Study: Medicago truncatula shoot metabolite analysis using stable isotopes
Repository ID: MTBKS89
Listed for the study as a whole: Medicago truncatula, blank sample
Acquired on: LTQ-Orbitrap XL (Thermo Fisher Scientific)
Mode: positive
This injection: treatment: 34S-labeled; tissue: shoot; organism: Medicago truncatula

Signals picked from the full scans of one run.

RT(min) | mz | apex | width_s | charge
9.84 | 328.160 | 9.7e4 | 7 | -
9.84 | 191.057 | 9.7e4 | 5 | -
9.87 | 145.049 | 5.5e5 | 50 | -
9.87 | 124.039 | 4.3e5 | 7 | -
9.87 | 282.155 | 2.2e5 | 15 | 1
9.87 | 312.130 | 1.4e5 | 7 | -
9.90 | 332.123 | 4.9e5 | 17 | 2
9.90 | 439.178 | 4.3e5 | 22 | -
9.90 | 144.541 | 4.0e5 | 11 | -
9.90 | 436.170 | 2.1e5 | 15 | 2
9.90 | 282.120 | 1.9e5 | 9 | -
9.90 | 470.108 | 1.0e5 | 7 | -
9.90 | 246.145 | 9.6e4 | 7 | -
9.97 | 283.113 | 3.8e5 | 10 | -
9.97 | 193.034 | 3.8e5 | 12 | 1
9.97 | 324.089 | 3.7e5 | 14 | 2
9.97 | 388.135 | 3.6e5 | 33 | 1
9.97 | 222.061 | 3.4e5 | 10 | 1
9.97 | 324.102 | 3.2e5 | 35 | 1
9.97 | 423.111 | 3.0e5 | 10 | 1
9.97 | 288.069 | 2.2e5 | 10 | -
9.97 | 316.055 | 2.0e5 | 10 | -
9.97 | 428.136 | 1.9e5 | 12 | 2
9.97 | 420.102 | 1.8e5 | 10 | 2
9.97 | 175.024 | 1.7e5 | 12 | -
9.97 | 266.087 | 1.6e5 | 10 | -
9.97 | 631.103 | 1.6e5 | 10 | -
9.97 | 227.016 | 1.5e5 | 10 | -
9.97 | 407.043 | 1.5e5 | 10 | -
10.00 | 220.042 | 4.0e5 | 14 | 2
10.00 | 439.076 | 2.5e5 | 14 | 1
10.00 | 230.990 | 2.2e5 | 10 | -
10.00 | 647.171 | 2.2e5 | 14 | 1
10.00 | 145.513 | 1.4e5 | 12 | -
10.06 | 144.541 | 3.6e5 | 37 | -
10.06 | 346.124 | 1.7e5 | 12 | -
10.06 | 392.287 | 1.6e5 | 611 | -
10.13 | 107.070 | 3.8e5 | 14 | -
10.13 | 129.052 | 2.2e5 | 12 | -
10.13 | 124.097 | 2.0e5 | 12 | -
10.17 | 314.144 | 1.6e5 | 12 | 1
10.17 | 319.100 | 9.8e4 | 12 | -
10.17 | 347.128 | 9.4e4 | 16 | 2
10.20 | 277.068 | 2.8e5 | 8 | 1
10.20 | 284.170 | 1.9e5 | 14 | 1
10.20 | 243.081 | 1.4e5 | 14 | 2
10.20 | 159.547 | 1.1e5 | 12 | -
10.24 | 130.050 | 3.9e5 | 29 | -
10.24 | 184.058 | 3.0e5 | 14 | -
10.27 | 162.076 | 5.9e5 | 14 | 1
10.34 | 312.129 | 3.3e5 | 15 | 1
10.34 | 317.084 | 1.5e5 | 15 | -
10.37 | 256.129 | 5.0e5 | 11 | 1
10.37 | 499.177 | 1.2e5 | 9 | 1
10.40 | 227.064 | 5.1e5 | 11 | 1
10.40 | 436.342 | 2.6e5 | 61 | -
10.40 | 409.156 | 1.0e5 | 7 | -
10.43 | 217.129 | 3.1e5 | 11 | 1
10.52 | 195.088 | 4.2e5 | 50 | -
10.52 | 170.081 | 1.4e5 | 13 | -
10.55 | 145.049 | 4.1e5 | 15 | -
10.58 | 263.087 | 4.9e5 | 13 | 1
10.64 | 176.055 | 9.4e4 | 13 | -
10.77 | 202.180 | 1.6e5 | 11 | 1
10.80 | 292.597 | 1.5e5 | 11 | 2
10.80 | 326.144 | 1.4e5 | 21 | -
10.83 | 153.547 | 5.7e5 | 63 | -
10.83 | 144.541 | 5.4e5 | 26 | -
10.83 | 338.144 | 2.2e5 | 11 | 1
10.83 | 396.644 | 1.8e5 | 11 | 2
10.83 | 299.071 | 1.0e5 | 28 | -
10.86 | 195.088 | 4.0e5 | 11 | -
10.89 | 371.155 | 3.6e5 | 13 | 1
10.89 | 325.113 | 1.8e5 | 15 | -
10.93 | 501.149 | 6.6e5 | 20 | 1
10.93 | 247.058 | 5.3e5 | 15 | 1
10.93 | 470.108 | 4.6e5 | 15 | 1
10.93 | 444.156 | 3.8e5 | 11 | 2
10.93 | 441.155 | 3.8e5 | 15 | 1
10.93 | 518.139 | 3.7e5 | 17 | 1
10.93 | 461.161 | 3.6e5 | 15 | 1
10.93 | 417.197 | 3.1e5 | 11 | 1
10.93 | 434.223 | 3.0e5 | 11 | 1
10.93 | 428.181 | 3.0e5 | 11 | 2
10.93 | 644.265 | 2.5e5 | 11 | 2
10.93 | 254.160 | 2.5e5 | 22 | 1
10.93 | 340.109 | 2.2e5 | 15 | 2
10.93 | 324.134 | 1.9e5 | 15 | 2
10.93 | 548.204 | 1.5e5 | 11 | 2
10.93 | 316.061 | 1.4e5 | 15 | -
10.93 | 438.166 | 1.2e5 | 11 | 2
10.93 | 678.203 | 1.2e5 | 11 | 1
10.93 | 533.223 | 1.1e5 | 11 | 2
10.93 | 669.256 | 1.1e5 | 11 | 1
10.93 | 169.036 | 1.0e5 | 13 | -
10.93 | 334.119 | 9.5e4 | 13 | 2
10.96 | 268.139 | 9.6e4 | 36 | -
10.99 | 127.039 | 2.9e5 | 22 | 1
11.02 | 253.066 | 1.0e5 | 28 | -
11.02 | 308.019 | 1.0e5 | 30 | -
